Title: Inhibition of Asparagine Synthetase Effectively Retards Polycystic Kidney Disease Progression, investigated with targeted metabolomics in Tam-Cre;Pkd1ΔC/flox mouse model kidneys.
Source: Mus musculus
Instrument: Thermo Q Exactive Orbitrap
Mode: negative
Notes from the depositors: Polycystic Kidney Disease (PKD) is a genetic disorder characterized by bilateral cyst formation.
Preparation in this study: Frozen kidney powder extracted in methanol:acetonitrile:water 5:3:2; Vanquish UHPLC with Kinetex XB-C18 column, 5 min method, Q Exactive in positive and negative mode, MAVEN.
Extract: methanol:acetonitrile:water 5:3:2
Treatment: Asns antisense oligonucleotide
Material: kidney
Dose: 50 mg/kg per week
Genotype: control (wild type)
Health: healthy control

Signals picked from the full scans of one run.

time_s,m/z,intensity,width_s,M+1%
183,368.266,6.0e5,46,-
183,793.535,1.5e5,3,-
183,538.377,1.0e5,4,-
183,266.151,9.9e4,4,-
183,395.293,9.2e4,6,-
183,596.348,7.9e4,15,-
184,116.934,2.5e5,7,-
184,248.582,1.6e5,3,-
184,100.926,1.2e5,5,-
184,203.056,9.4e4,1,-
184,786.508,9.1e4,3,-
184,117.926,1.3e5,9,-
184,293.249,8.4e4,1,-
184,261.985,7.4e4,5,-
184,301.238,9.0e5,2,24
184,65.059,6.8e5,3,-
184,561.438,5.2e5,3,36
184,429.214,4.0e5,2,22
184,214.859,3.6e5,84,-
184,495.318,2.8e5,2,-
184,485.271,2.6e5,39,-
184,65.170,2.2e5,3,-
184,441.263,2.0e5,7,-
184,588.341,1.3e5,3,-
184,653.459,1.2e5,4,-
184,588.528,1.2e5,2,-
184,199.061,1.0e5,4,-
184,196.028,1.0e5,6,-
184,293.207,9.3e4,2,-
184,227.093,8.4e4,10,-
184,446.171,7.4e4,3,-
184,397.254,7.2e4,11,-
184,291.210,3.3e5,2,-
184,355.158,2.5e5,2,-
184,613.560,2.2e5,3,41
184,337.236,2.0e5,3,-
184,317.251,1.9e5,2,-
184,528.310,1.7e5,4,-
184,789.593,1.3e5,2,-
184,369.259,1.1e5,9,-
184,443.260,1.0e5,4,-
184,315.254,9.9e4,2,-
184,343.995,8.0e4,3,-
185,161.914,3.1e5,42,-
185,153.869,8.1e4,4,-
185,589.336,1.2e5,3,-
185,731.631,1.0e5,2,-
185,323.220,7.4e4,2,-
185,245.012,7.2e4,6,-
186,99.926,5.1e5,3,-
186,114.020,8.8e4,9,-
186,185.075,9.7e4,1,-
186,369.268,8.4e4,6,-
186,315.145,7.2e4,3,-
186,201.958,4.0e5,2,-
186,367.271,1.7e5,2,-
186,299.259,1.2e5,5,-
186,159.030,7.3e4,10,-
187,887.566,6.0e5,9,-
187,393.296,1.9e5,5,-
187,136.863,1.3e5,3,-
187,378.240,1.1e5,2,-
187,317.225,2.4e5,2,26
187,521.334,1.2e5,2,-
187,363.252,8.1e4,2,-
187,755.641,3.5e5,2,60
187,587.453,2.2e5,3,37
187,563.505,2.1e5,2,26
188,377.236,5.1e5,2,-
188,443.356,3.8e5,2,25
188,327.254,2.1e5,2,-
188,67.950,1.5e5,2,-
188,116.964,8.0e4,4,-
188,136.863,1.4e5,6,-
188,392.317,1.4e5,11,-
188,97.328,1.2e5,4,-
188,257.103,1.1e5,2,-
188,134.897,8.8e4,4,-
188,486.273,7.9e4,10,-
188,513.355,1.0e5,8,-
188,926.522,8.5e4,4,84
189,126.965,6.8e5,20,-
189,473.385,4.3e5,13,-
189,537.384,3.4e5,9,-
189,797.534,1.6e5,4,64
189,375.278,9.5e4,15,-
189,704.569,8.1e4,6,-
189,786.529,7.3e4,13,-
189,389.273,7.1e4,2,-
189,99.926,5.1e5,4,-
189,520.394,4.4e5,14,-
189,389.292,3.2e5,17,-
189,465.307,1.5e5,3,-
189,97.328,1.4e5,2,-
189,403.289,1.1e5,1,-
189,108.423,8.6e4,12,-
189,618.485,8.3e4,2,-
189,185.118,7.8e4,9,-
189,677.449,7.7e4,6,-
189,888.569,3.5e5,8,31
